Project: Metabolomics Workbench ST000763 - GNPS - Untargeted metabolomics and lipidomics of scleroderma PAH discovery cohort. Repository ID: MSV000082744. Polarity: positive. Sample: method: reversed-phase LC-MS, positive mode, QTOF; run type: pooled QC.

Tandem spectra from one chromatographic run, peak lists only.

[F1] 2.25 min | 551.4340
534.2949, 999; 551.4368, 466; 184.0723, 430; 295.1923, 369; 119.0839, 344; 237.1673, 164; 521.2857, 146; 507.3626, 144
238.1748, 123; 120.0896, 120; 506.3607, 96; 309.1316, 93; 439.1436, 89; 279.1167, 89; 185.0755, 87; 533.4500, 74
280.1285, 71; 491.2376, 71

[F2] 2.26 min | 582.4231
524.3729, 999; 184.0734, 135; 582.4273, 129; 506.3627, 70; 104.1068, 20

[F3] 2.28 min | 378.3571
279.0923, 999; 100.1140, 139; 201.0475, 132; 256.9604, 75; 257.9748, 41; 279.1237, 14

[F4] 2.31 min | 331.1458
220.1231, 999; 331.1454, 538; 235.1523, 457; 98.9844, 154; 205.0937, 144; 205.1102, 117; 236.1147, 112; 225.0745, 82
150.0279, 67; 219.1167, 54; 176.9832, 24

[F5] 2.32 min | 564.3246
564.3257, 999; 331.1454, 348; 235.1525, 323; 465.2153, 121; 505.2598, 111; 100.1132, 79; 313.1335, 75; 237.1656, 65
547.3479, 49; 220.1186, 42; 547.4553, 33; 104.1059, 29; 225.0724, 11

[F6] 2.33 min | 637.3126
637.3185, 999; 577.2962, 373; 521.2673, 238; 104.1063, 80; 506.3533, 59; 506.3803, 59; 474.1936, 38; 184.0811, 35
462.2055, 19

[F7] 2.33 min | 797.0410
546.3538, 999; 524.3724, 617; 797.0375, 433; 506.3698, 130; 487.2802, 127; 184.0729, 43; 538.3885, 32; 341.3020, 24
487.2586, 20; 627.4718, 18; 104.1051, 16; 546.4038, 13

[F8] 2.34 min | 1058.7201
1058.7178, 999; 1047.7285, 268; 524.3712, 93; 546.3545, 49; 526.3808, 25; 627.4824, 21; 1055.3053, 15; 506.3663, 14
797.0317, 10; 1047.6731, 9; 966.6016, 9; 562.3339, 8; 525.3679, 8; 527.3734, 7; 1048.7554, 7; 538.4016, 6
528.3879, 6

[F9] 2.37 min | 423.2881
322.2134, 999; 282.1624, 999; 423.2897, 932; 323.2276, 535; 149.0346, 414; 112.9876, 294; 321.2150, 260; 184.0781, 239
240.1024, 193; 184.0672, 183; 136.9323, 170; 324.2250, 149; 192.9540, 144; 104.1056, 141; 273.1596, 137; 162.9430, 79
118.9167, 68; 236.9787, 64

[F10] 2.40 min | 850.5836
850.5908, 999; 546.3542, 669; 465.2357, 159; 487.2811, 142; 568.3353, 56; 832.5543, 18; 791.4558, 15; 524.3715, 14
104.1040, 13; 831.5156, 13; 547.3687, 11; 184.0712, 11; 667.4443, 8; 805.5359, 8

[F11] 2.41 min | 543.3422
543.3470, 999; 506.3567, 175; 104.1062, 90; 341.3120, 54; 506.3813, 41; 459.2218, 31; 162.9493, 19; 136.9306, 17
184.0696, 15; 124.9981, 12; 506.2852, 8; 503.2695, 8; 447.2238, 8; 290.9338, 6

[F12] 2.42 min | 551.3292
551.3287, 999; 507.3647, 784; 184.0747, 758; 185.0768, 409; 521.2852, 275; 534.2870, 243; 104.1041, 215; 125.0013, 168
506.3471, 135; 86.0961, 126; 521.2568, 69

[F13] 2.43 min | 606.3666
606.3743, 999; 546.3401, 319; 546.3643, 319; 495.0721, 317; 449.1496, 276; 487.2906, 246; 104.1091, 205; 495.0898, 165
321.2034, 133; 495.0457, 124; 545.2121, 87; 415.1246, 76; 490.3058, 41

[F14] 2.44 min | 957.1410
957.1392, 999; 546.3530, 632; 547.3415, 257; 815.9890, 196; 487.2681, 152; 675.2355, 143; 524.3792, 126; 482.3269, 121
785.3464, 116; 104.1078, 51; 954.1024, 42

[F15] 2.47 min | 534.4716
534.4731, 999; 100.1136, 128; 433.1530, 55; 239.1479, 35; 119.0873, 33; 475.2228, 27; 120.0899, 26; 431.2634, 17
397.0584, 16; 104.1095, 16; 439.1308, 15; 281.1743, 12; 517.2523, 11; 474.2917, 11; 238.1655, 11; 237.1599, 11
517.2957, 9; 474.2549, 9

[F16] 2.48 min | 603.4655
321.2094, 999; 603.4691, 953; 434.1599, 470; 433.1569, 404; 100.1137, 199; 542.2268, 192; 101.1107, 127; 377.0869, 72
59.0639, 69; 543.2551, 54; 378.0998, 50; 323.2650, 47; 545.2891, 45; 533.2455, 38; 585.4827, 36; 469.2167, 24
244.9941, 19; 585.4247, 18

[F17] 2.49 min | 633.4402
633.4474, 999; 534.2697, 161; 533.2887, 140; 534.3094, 80; 400.2070, 69; 616.2017, 65; 534.2882, 60; 616.1500, 43
616.1899, 43; 571.1770, 41; 134.0622, 40; 237.1602, 40; 100.1251, 26

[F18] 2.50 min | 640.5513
584.2537, 999; 640.5574, 493; 527.1896, 161; 528.1855, 141; 623.3163, 140; 577.4889, 129; 583.2570, 107; 339.0330, 106
582.2449, 81; 279.2367, 57; 528.2090, 55; 623.3847, 54; 394.0915, 43; 583.2281, 37; 528.1611, 35; 623.2902, 34
520.2893, 31; 459.2149, 26

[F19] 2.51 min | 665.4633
665.4658, 999; 100.1134, 248; 184.0725, 89; 637.3008, 86; 447.1687, 85; 638.3134, 70; 317.1420, 57; 638.2910, 54
582.2595, 41; 446.1605, 36; 337.0281, 31; 655.3483, 22; 544.1877, 20; 219.1832, 19; 83.0858, 12; 525.1795, 10

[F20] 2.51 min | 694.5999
694.5971, 999; 579.5349, 393; 100.1120, 147; 634.4507, 146; 577.4822, 54; 634.4279, 39; 407.2558, 39; 633.4400, 32
279.2248, 32; 677.4114, 25; 637.3054, 24; 297.2377, 22; 184.0763, 17; 83.0881, 6

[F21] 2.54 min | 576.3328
531.2738, 999; 576.3320, 827; 119.0858, 380; 263.1288, 135; 133.0638, 97; 397.2043, 66; 307.1246, 44; 411.1690, 37
243.1012, 34; 261.1054, 31; 411.2004, 31; 279.1151, 27; 235.1501, 18; 411.1824, 12; 397.2286, 12; 107.0908, 10
69.0346, 10

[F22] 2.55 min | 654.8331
637.3048, 999; 581.2428, 529; 638.3106, 175; 525.1812, 139; 582.2452, 67; 337.0231, 55; 393.0863, 46; 469.1156, 28
526.1809, 12

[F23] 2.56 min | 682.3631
682.3641, 999; 637.3061, 222; 581.2418, 104; 525.1763, 34; 337.0240, 10; 469.1172, 7

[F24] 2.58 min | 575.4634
575.4618, 999; 557.4708, 382; 557.4473, 263; 515.3364, 226; 403.3521, 150; 279.2274, 104; 463.9974, 80; 125.0951, 70
161.1374, 63; 461.3668, 54; 119.0843, 41; 133.1036, 14

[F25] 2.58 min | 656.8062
639.3133, 999; 583.2520, 392; 637.3066, 279; 581.2458, 124; 582.2486, 104; 527.1890, 77; 656.8123, 64; 640.3167, 47
526.1859, 42; 654.3297, 37; 638.3068, 34; 337.0249, 26; 393.0824, 20; 525.1899, 19; 394.0894, 19; 525.1725, 17
471.1292, 14; 648.3042, 13

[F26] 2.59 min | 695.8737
637.3086, 999; 638.3137, 628; 654.3263, 380; 581.2440, 280; 582.2442, 229; 655.3368, 181; 59.0634, 163; 525.1877, 155
695.8803, 132; 580.5283, 123; 638.2748, 117; 100.1129, 63; 393.0818, 42; 657.2969, 40; 583.2364, 28; 526.1630, 27
687.2927, 20; 83.0858, 16

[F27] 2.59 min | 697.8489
637.3082, 999; 581.2456, 346; 659.2916, 221; 638.3102, 176; 525.1794, 87; 582.2598, 33; 337.0260, 33; 697.8522, 32
582.2394, 31; 100.1120, 26; 393.0923, 25; 660.2697, 21; 469.1079, 12; 526.1835, 12; 660.2917, 10

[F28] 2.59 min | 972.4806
637.3069, 999; 654.3323, 241; 972.4834, 175; 581.2433, 158; 638.3134, 32; 525.1827, 24; 655.3380, 10

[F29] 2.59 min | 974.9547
637.3069, 999; 659.2889, 784; 974.9578, 647; 581.2433, 173; 638.3092, 134; 654.3381, 132; 639.3153, 105; 640.3129, 54
656.3391, 37; 660.2971, 27; 655.3326, 26; 582.2373, 26; 641.3193, 22; 966.4361, 22; 656.8179, 19; 584.2598, 17
525.1854, 17; 660.2670, 12

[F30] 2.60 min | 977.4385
659.2891, 999; 977.4358, 574; 660.2997, 47; 637.2995, 44; 637.3131, 41; 638.3014, 21; 662.3101, 16

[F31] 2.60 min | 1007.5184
637.3054, 999; 724.3786, 607; 654.3384, 490; 724.4181, 207; 947.5266, 108; 682.3839, 83; 370.2934, 82; 581.2326, 72
369.3054, 57; 718.2375, 57; 717.2468, 57; 947.4938, 50; 88.1135, 50; 737.2721, 46; 725.4177, 34; 659.2904, 33
724.4068, 28; 581.2509, 25

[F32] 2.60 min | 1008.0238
637.3052, 999; 638.3159, 519; 724.3806, 497; 725.3829, 245; 724.4175, 240; 725.4154, 190; 1008.0138, 182; 654.3262, 172
655.3345, 161; 582.2401, 90; 659.2850, 72; 654.3516, 70; 581.2457, 59; 88.1130, 52; 581.2214, 41; 726.3816, 34
719.3235, 33; 725.4576, 25

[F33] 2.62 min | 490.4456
490.4485, 999; 100.1135, 296; 310.2149, 275; 309.2081, 173; 430.2914, 121; 370.2268, 84; 369.2268, 37; 473.1553, 21
195.1206, 20; 370.2595, 9; 83.0851, 7

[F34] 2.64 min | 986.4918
637.3093, 999; 682.3653, 860; 986.5059, 271; 581.2466, 160; 654.3305, 142; 654.3538, 100; 675.2676, 93; 659.2842, 61
683.3542, 41; 660.2843, 36; 661.2817, 35; 581.2162, 31; 638.3104, 28; 969.4767, 28; 655.3190, 23; 676.2864, 17
525.1769, 15; 677.2576, 12

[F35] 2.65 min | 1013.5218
637.3049, 999; 736.4095, 892; 1013.5206, 330; 654.3324, 195; 581.2430, 115; 974.9278, 54; 100.1126, 33; 638.3074, 26
737.4215, 23; 525.1887, 15; 953.5281, 12; 659.2981, 11

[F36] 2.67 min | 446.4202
446.4205, 999; 100.1119, 432; 83.0839, 94

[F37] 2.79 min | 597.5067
404.3615, 999; 579.5040, 240; 59.0634, 237; 544.3709, 218; 137.0602, 194; 403.3587, 188; 281.2472, 159; 455.1405, 127
562.4977, 122; 317.2709, 111; 469.3680, 96; 537.3111, 91; 138.0617, 82; 580.5018, 78; 544.4907, 56; 428.3654, 56
561.4835, 52; 279.2442, 50

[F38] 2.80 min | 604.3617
604.3692, 999; 74.0976, 246; 531.2827, 85; 546.3662, 79; 531.2519, 20; 100.1088, 17

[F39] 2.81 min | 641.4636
641.4650, 999; 361.2299, 328; 111.0924, 104; 343.2082, 64; 101.1129, 62; 581.3532, 50; 102.1264, 42; 359.2070, 26
581.1388, 17; 581.3157, 17

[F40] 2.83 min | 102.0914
60.0478, 999; 102.0939, 982; 60.0831, 121; 58.0689, 83; 74.0997, 63; 72.0828, 19

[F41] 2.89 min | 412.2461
412.2509, 999; 100.1122, 542; 133.0690, 181; 83.0844, 57; 83.0928, 29

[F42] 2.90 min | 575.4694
433.1548, 999; 575.4697, 564; 335.1783, 188; 377.0883, 140; 279.1190, 119; 377.1024, 110; 321.0306, 91; 271.2083, 79
557.4626, 74; 475.3813, 68; 557.4354, 39; 147.1207, 38; 461.3673, 36; 143.1469, 35; 573.6373, 30; 531.2857, 29
269.1879, 27; 403.3546, 25

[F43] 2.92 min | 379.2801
379.2804, 999; 214.9536, 279; 280.1027, 111; 256.9976, 89; 196.9464, 83; 154.9319, 69; 256.8822, 47; 214.9876, 43
183.0435, 40; 172.9459, 39; 279.1083, 37; 258.9437, 36; 202.0557, 31; 98.9737, 29; 257.9669, 24; 196.9550, 16
101.1039, 15; 84.0803, 14

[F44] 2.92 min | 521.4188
521.4199, 999; 468.3811, 473; 281.0583, 459; 184.0707, 334; 155.1164, 273; 503.4071, 245; 55.0593, 244; 279.2251, 183
147.0633, 100; 203.1345, 78

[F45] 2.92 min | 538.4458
521.4197, 999; 356.0716, 399; 184.0761, 371; 503.4048, 248; 520.3983, 211; 485.4027, 160; 391.3536, 131; 503.4293, 119
100.1111, 118; 379.2820, 103; 347.3175, 98; 281.2523, 89; 482.1609, 87; 205.1544, 85; 211.0162, 77; 104.1043, 67
521.3808, 60; 221.1489, 59

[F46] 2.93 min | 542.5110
542.5069, 999; 489.4388, 778; 471.4143, 705; 525.4559, 434; 507.4578, 366; 100.1130, 348; 482.3562, 178; 147.1186, 131
489.4669, 120; 225.1898, 81

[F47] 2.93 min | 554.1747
371.1022, 999; 355.0714, 623; 281.0518, 286; 554.1780, 256; 223.0640, 231; 267.0021, 229; 207.0318, 137; 537.1445, 87
297.0842, 75; 341.0154, 44; 445.1138, 39; 73.0488, 27; 519.1453, 22; 355.1963, 22; 519.1324, 19; 537.1622, 19
265.0192, 15; 503.0976, 13

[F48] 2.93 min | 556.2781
373.1001, 999; 357.0655, 836; 371.1017, 355; 355.0724, 331; 223.0640, 282; 372.1000, 270; 283.0522, 261; 281.0516, 189
356.0733, 185; 269.0011, 165; 225.0597, 156; 266.9982, 149; 207.0319, 145; 282.0520, 141; 224.0661, 139; 539.1588, 107
539.2617, 103; 297.0798, 78

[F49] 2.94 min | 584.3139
373.1120, 999; 584.3199, 729; 539.2491, 651; 371.1073, 415; 351.1976, 162; 549.4573, 152; 355.0717, 122; 171.1114, 113
159.1235, 109

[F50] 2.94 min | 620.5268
533.2802, 999; 340.2491, 541; 339.2513, 452; 433.1552, 385; 88.1137, 338; 88.0774, 236; 377.0952, 193; 100.1150, 180
89.1157, 165; 560.3702, 118; 89.0782, 101; 399.2143, 97; 120.0944, 85; 119.0902, 82; 412.1821, 81; 532.2822, 80
263.1316, 65; 433.1848, 62

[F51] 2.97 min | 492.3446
492.3466, 999; 363.1790, 342; 419.2218, 122; 307.1058, 35

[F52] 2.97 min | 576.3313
531.2739, 999; 576.3325, 441; 119.0853, 324; 397.2068, 112; 263.1250, 87; 133.0648, 68; 411.1769, 40; 307.1216, 28
243.1048, 26; 135.0795, 20; 235.1484, 18; 217.1173, 16; 261.1131, 13; 434.1526, 10

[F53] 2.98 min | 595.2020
578.4988, 999; 577.4843, 499; 59.0684, 479; 559.4626, 123; 542.4514, 121

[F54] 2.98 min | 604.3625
604.3657, 999; 74.1006, 310; 587.3251, 140; 531.2770, 114; 531.2632, 38

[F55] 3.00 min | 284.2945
284.2919, 999; 88.1165, 173; 242.1524, 123; 179.9886, 106; 138.9665, 93; 98.9871, 26

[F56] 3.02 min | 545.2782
435.1685, 999; 545.2790, 436; 228.9993, 371; 183.0405, 100; 379.1055, 76; 131.0271, 21; 144.9474, 14; 361.1041, 11

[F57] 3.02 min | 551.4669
551.4682, 999; 533.4742, 374; 491.3570, 180; 431.2401, 168; 534.2902, 94; 533.4489, 94; 491.3366, 90

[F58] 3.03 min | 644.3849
435.1697, 999; 545.2908, 914; 644.3890, 843; 379.1001, 319; 229.0016, 288; 459.2862, 281; 379.1105, 213; 545.2745, 127
183.0391, 118; 100.1102, 109; 584.3504, 53; 242.0048, 51

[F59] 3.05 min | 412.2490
100.1133, 999; 275.2578, 579; 55.0594, 86; 107.0691, 71; 83.0890, 55; 208.1682, 19; 133.0678, 15; 71.0850, 11

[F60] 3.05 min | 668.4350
651.3256, 999; 569.3683, 983; 59.0625, 934; 633.5000, 622; 100.1123, 495; 564.2273, 440; 323.2188, 370; 309.2197, 326
651.2822, 315; 606.2470, 304; 564.2558, 293; 119.0898, 270; 323.2403, 222; 651.3026, 158; 165.0884, 79

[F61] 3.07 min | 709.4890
709.4861, 999; 184.0677, 62; 100.1152, 53; 649.4419, 52; 324.2307, 46; 649.4213, 45; 323.2208, 41; 649.3522, 39
607.4900, 37; 184.0847, 36; 673.4027, 26; 651.3146, 26; 649.2415, 26; 589.4136, 25; 185.0771, 14; 668.5311, 13

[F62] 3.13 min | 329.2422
329.2425, 999; 98.9853, 193; 174.9904, 189; 252.9995, 148; 176.9859, 41; 250.9978, 32; 80.9729, 18

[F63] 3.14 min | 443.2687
323.2253, 999; 309.2133, 617; 383.2473, 444; 443.2681, 363; 383.2364, 146

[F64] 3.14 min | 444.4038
324.2302, 999; 310.2136, 552; 323.2271, 280; 444.4095, 166; 384.2489, 162; 100.1118, 132; 309.2180, 91; 384.2361, 82
383.2426, 77; 323.2123, 69; 384.2649, 50; 384.2925, 46; 399.2483, 31; 191.0325, 29; 309.2038, 27; 83.0833, 19

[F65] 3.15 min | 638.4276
638.4223, 999; 621.2974, 331; 59.0633, 233; 621.3371, 176; 419.2334, 110; 582.2467, 88; 593.3737, 65; 475.2970, 59
527.0060, 31; 526.1769, 31; 100.1166, 7

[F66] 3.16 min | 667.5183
667.5175, 999; 309.2111, 282; 323.2275, 188; 607.4960, 133; 383.2386, 43; 365.2289, 7; 353.2441, 7; 88.0768, 5

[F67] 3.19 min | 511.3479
59.0636, 999

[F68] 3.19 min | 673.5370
329.2444, 999; 673.5363, 663; 367.2848, 185; 389.2657, 99; 613.4929, 83; 574.4122, 74; 613.4026, 48; 637.4173, 39
392.1779, 31; 613.5302, 29; 575.4111, 19; 101.1155, 16; 613.4294, 14; 184.0725, 10

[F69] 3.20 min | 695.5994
351.3100, 999; 695.6060, 364; 580.5425, 294; 635.4603, 114; 635.4907, 103; 350.3120, 78; 59.0645, 55; 184.0757, 49
635.3792, 44; 635.4431, 37; 116.1086, 34; 355.2163, 27; 329.2491, 21; 635.4163, 18; 100.1091, 17; 579.5389, 14
253.2477, 14

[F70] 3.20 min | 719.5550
659.2902, 999; 657.4368, 160; 675.4774, 145; 413.2619, 85; 184.0783, 38

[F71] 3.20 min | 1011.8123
667.5175, 999; 1011.8164, 823; 653.5029, 92; 951.7689, 63; 727.5582, 28; 309.2131, 27; 727.5385, 27; 667.3602, 13

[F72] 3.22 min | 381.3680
260.9547, 999; 298.1414, 763; 172.9442, 755; 280.1118, 591; 323.2326, 556; 323.2191, 437; 321.2088, 317; 296.1949, 304
185.1005, 300; 252.0533, 281; 252.1362, 281; 143.1572, 264; 321.1746, 238; 261.0418, 214; 260.9307, 214; 260.9690, 214
127.0871, 199; 198.0754, 187

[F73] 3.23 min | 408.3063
149.0233, 999; 391.2855, 679; 221.1734, 451; 250.1780, 293; 408.3069, 204; 362.2995, 147; 167.0352, 122; 266.1789, 121
279.1602, 84; 261.1530, 76; 192.1317, 75; 220.1682, 70; 71.0886, 68; 391.3457, 67; 236.1661, 62; 362.3197, 51
151.0957, 50; 373.9572, 39

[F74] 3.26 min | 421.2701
421.2748, 999; 169.0263, 863; 257.0013, 533; 113.0005, 359; 300.9930, 248; 256.9687, 174; 338.9741, 148; 316.9062, 82
300.9252, 79; 338.2139, 63; 198.9631, 57; 326.0478, 52; 262.9870, 46; 361.0630, 44; 198.9504, 40; 298.0143, 40
254.9828, 37; 314.0090, 30
